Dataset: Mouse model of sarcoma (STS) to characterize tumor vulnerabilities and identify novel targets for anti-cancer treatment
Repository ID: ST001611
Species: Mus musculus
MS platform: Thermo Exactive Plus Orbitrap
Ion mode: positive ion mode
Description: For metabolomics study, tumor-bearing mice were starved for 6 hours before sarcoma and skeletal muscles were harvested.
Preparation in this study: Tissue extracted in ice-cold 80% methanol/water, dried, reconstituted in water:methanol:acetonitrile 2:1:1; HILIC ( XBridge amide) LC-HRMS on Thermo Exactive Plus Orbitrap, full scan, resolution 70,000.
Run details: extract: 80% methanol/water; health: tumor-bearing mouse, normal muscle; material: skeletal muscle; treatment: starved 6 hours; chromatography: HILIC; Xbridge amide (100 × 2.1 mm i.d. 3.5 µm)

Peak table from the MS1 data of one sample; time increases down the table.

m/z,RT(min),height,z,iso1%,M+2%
294.918,9.35,6.4e4,-,-,-
816.926,9.35,6.0e4,-,-,-
498.470,9.35,5.1e4,-,-,-
490.967,9.35,4.2e4,-,-,-
761.017,9.36,4.2e5,-,-,-
726.937,9.36,4.1e5,1,14,-
246.933,9.36,3.7e5,-,-,-
438.917,9.36,3.7e5,-,-,-
578.962,9.36,3.7e5,1,50,19
329.007,9.36,3.5e5,1,20,15
172.980,9.36,3.4e5,-,-,-
472.998,9.36,3.3e5,-,-,-
390.994,9.36,3.0e5,-,-,-
418.989,9.36,3.0e5,-,-,-
336.986,9.36,3.0e5,-,-,-
808.940,9.36,2.7e5,-,-,-
474.993,9.36,2.3e5,-,-,-
426.988,9.36,2.3e5,-,-,-
556.996,9.36,2.3e5,-,-,-
90.977,9.36,2.2e5,-,-,-
500.993,9.36,2.2e5,-,-,-
526.990,9.36,2.1e5,-,-,-
558.938,9.36,2.1e5,-,-,-
505.955,9.36,2.0e5,-,-,-
843.021,9.36,1.8e5,-,-,-
458.946,9.36,1.8e5,-,-,-
638.999,9.36,1.8e5,-,-,-
582.996,9.36,1.7e5,-,-,-
710.962,9.36,1.6e5,-,-,-
529.916,9.36,1.6e5,-,-,-
866.982,9.36,1.6e5,-,-,-
540.949,9.36,1.6e5,-,-,-
508.991,9.36,1.5e5,-,-,-
516.988,9.36,1.5e5,-,-,-
800.953,9.36,1.4e5,-,-,-
591.952,9.36,1.4e5,-,-,-
587.959,9.36,1.4e5,-,-,-
575.977,9.36,1.3e5,-,-,-
212.972,9.36,1.3e5,-,-,-
603.933,9.36,1.3e5,-,-,-
652.921,9.36,1.3e5,-,-,-
660.964,9.36,1.2e5,1,51,44
360.947,9.36,1.2e5,-,-,-
567.991,9.36,1.1e5,-,-,-
352.969,9.36,1.0e5,-,-,-
524.954,9.36,1.0e5,-,-,-
518.966,9.36,9.0e4,-,-,-
632.953,9.36,8.8e4,-,-,-
721.002,9.36,8.7e4,-,-,-
488.971,9.36,8.7e4,-,-,-
310.987,9.36,8.6e4,-,-,-
500.895,9.36,8.5e4,-,-,-
792.965,9.36,7.7e4,-,-,-
890.942,9.36,7.7e4,-,-,-
493.014,9.36,7.6e4,-,-,-
688.960,9.36,7.6e4,-,-,-
270.978,9.36,7.5e4,-,-,-
542.926,9.36,7.5e4,-,-,-
590.994,9.36,7.5e4,-,-,-
626.884,9.36,7.2e4,-,-,-
664.998,9.36,7.1e4,-,-,-
572.970,9.36,7.0e4,-,-,-
606.957,9.36,7.0e4,-,-,-
623.900,9.36,7.0e4,-,-,-
527.491,9.36,6.7e4,-,-,-
646.913,9.36,6.5e4,-,-,-
684.926,9.36,6.2e4,-,-,-
545.890,9.36,6.1e4,-,-,-
123.003,9.36,5.9e4,-,-,-
450.949,9.36,5.6e4,-,-,-
506.457,9.36,5.2e4,-,-,-
656.914,9.36,5.2e4,-,-,-
135.003,9.36,5.0e4,-,-,-
364.047,9.36,4.6e4,-,-,-
318.937,9.36,4.5e4,-,-,-
434.900,9.36,4.5e4,-,-,-
624.929,9.36,4.4e4,-,-,-
210.957,9.38,4.8e5,-,-,-
344.985,9.38,4.2e5,1,11,-
392.990,9.38,3.4e5,-,-,-
520.920,9.38,2.4e5,-,-,-
468.947,9.38,2.2e5,-,-,-
278.945,9.38,2.0e5,-,-,-
504.889,9.38,1.9e5,-,-,-
586.892,9.38,1.8e5,-,-,-
376.942,9.38,1.7e5,-,-,-
521.929,9.38,1.6e5,-,-,-
668.895,9.38,1.5e5,-,-,-
485.988,9.38,1.5e5,-,-,-
517.936,9.38,1.5e5,-,-,-
411.010,9.38,1.5e5,-,-,-
509.949,9.38,1.5e5,-,-,-
476.934,9.38,1.4e5,-,-,-
550.951,9.38,1.4e5,-,-,-
427.946,9.38,1.2e5,-,-,-
750.898,9.38,1.2e5,-,-,-
439.926,9.38,1.2e5,-,-,-
442.950,9.38,1.1e5,-,-,-
599.939,9.38,1.1e5,-,-,-
622.951,9.38,1.0e5,-,-,-
146.019,9.38,8.6e4,-,-,-
566.924,9.38,8.4e4,-,-,-
400.904,9.38,7.9e4,-,-,-
410.905,9.38,7.6e4,-,-,-
669.961,9.38,7.1e4,-,-,-
692.856,9.38,6.4e4,-,-,-
466.980,9.38,5.1e4,-,-,-
615.912,9.38,4.8e4,-,-,-
664.902,9.38,4.6e4,-,-,-
482.907,9.38,3.5e4,-,-,-
356.914,9.40,2.8e5,-,-,-
422.886,9.40,2.2e5,-,-,-
269.011,9.40,1.7e5,-,-,-
602.924,9.40,1.3e5,-,-,-
492.909,9.40,1.2e5,-,-,-
308.909,9.40,1.1e5,-,-,-
533.910,9.40,1.1e5,-,-,-
384.978,9.40,8.2e4,-,-,-
574.911,9.40,8.0e4,-,-,-
447.913,9.40,6.4e4,-,-,-
128.946,9.40,6.1e4,-,-,-
124.938,9.40,4.3e4,-,-,-
326.984,9.40,4.0e4,-,-,-
128.958,9.42,2.1e5,-,-,-
104.995,9.42,2.1e5,1,14,-
200.041,9.42,2.0e5,-,-,-
302.975,9.42,1.7e5,-,-,-
286.997,9.42,1.6e5,-,-,-
176.041,9.42,7.3e4,-,-,-
169.986,9.42,4.8e4,-,-,-
210.935,9.42,2.9e4,-,-,-
186.912,9.44,3.3e5,-,-,-
180.979,9.44,2.8e5,-,-,-
226.905,9.44,2.0e5,-,-,-
204.994,9.44,1.9e5,-,-,-
128.949,9.44,1.7e5,-,-,-
380.875,9.44,1.2e5,-,-,-
318.900,9.44,8.2e4,-,-,-
288.993,9.44,7.1e4,-,-,-
305.002,9.44,6.9e4,-,-,-
154.059,9.44,6.7e4,-,-,-
368.946,9.44,6.5e4,-,-,-
544.882,9.44,5.8e4,-,-,-
310.958,9.44,5.7e4,-,-,-
252.929,9.44,5.6e4,-,-,-
144.934,9.44,5.5e4,-,-,-
270.965,9.44,5.1e4,-,-,-
164.996,9.44,4.7e4,-,-,-
318.948,9.44,3.7e4,-,-,-
402.883,9.44,3.6e4,-,-,-
193.131,9.44,3.6e4,-,-,-
217.105,9.44,3.4e4,-,-,-
212.963,9.44,2.7e4,-,-,-
551.333,9.44,2.6e4,-,-,-
222.023,9.44,2.6e4,-,-,-
178.059,9.46,2.5e5,-,-,-
220.971,9.46,2.3e5,-,-,-
446.847,9.46,8.7e4,-,-,-
266.898,9.46,8.1e4,-,-,-
286.944,9.46,7.7e4,-,-,-
208.939,9.46,6.7e4,-,-,-
136.048,9.46,6.2e4,-,-,-
188.962,9.46,5.0e4,-,-,-
173.079,9.46,3.7e4,-,-,-
370.996,9.46,2.8e4,-,-,-
204.923,9.46,2.8e4,-,-,-
129.052,9.48,4.6e4,-,-,-
122.991,9.48,2.9e4,-,-,-
170.033,9.50,2.3e5,-,-,-
127.098,9.50,9.1e4,-,-,-
70.065,9.50,5.5e4,-,-,-
462.821,9.50,4.4e4,-,-,-
138.920,9.50,4.2e4,-,-,-
299.208,9.50,4.2e4,-,-,-
244.933,9.50,3.9e4,-,-,-
286.034,9.50,3.5e4,-,-,-
152.022,9.50,3.4e4,-,-,-
282.871,9.50,2.9e4,-,-,-
130.098,9.52,3.8e5,-,-,-
198.989,9.52,1.1e5,-,-,-
302.208,9.52,1.0e5,-,-,-
283.020,9.52,9.7e4,-,-,-
204.940,9.52,9.3e4,-,-,-
138.968,9.52,8.8e4,-,-,-
183.012,9.52,8.6e4,-,-,-
356.856,9.52,7.6e4,-,-,-
158.922,9.52,5.6e4,-,-,-
194.033,9.52,4.0e4,-,-,-
371.037,9.52,4.0e4,-,-,-
228.955,9.52,3.9e4,-,-,-
396.849,9.52,3.8e4,-,-,-
202.922,9.52,3.7e4,-,-,-
450.019,9.52,3.7e4,-,-,-
162.983,9.52,3.1e4,-,-,-
111.092,9.52,3.0e4,-,-,-
334.875,9.52,2.9e4,-,-,-
161.137,9.52,2.8e4,-,-,-
96.928,9.52,2.6e4,-,-,-
236.945,9.52,2.6e4,-,-,-
222.005,9.52,2.2e4,-,-,-
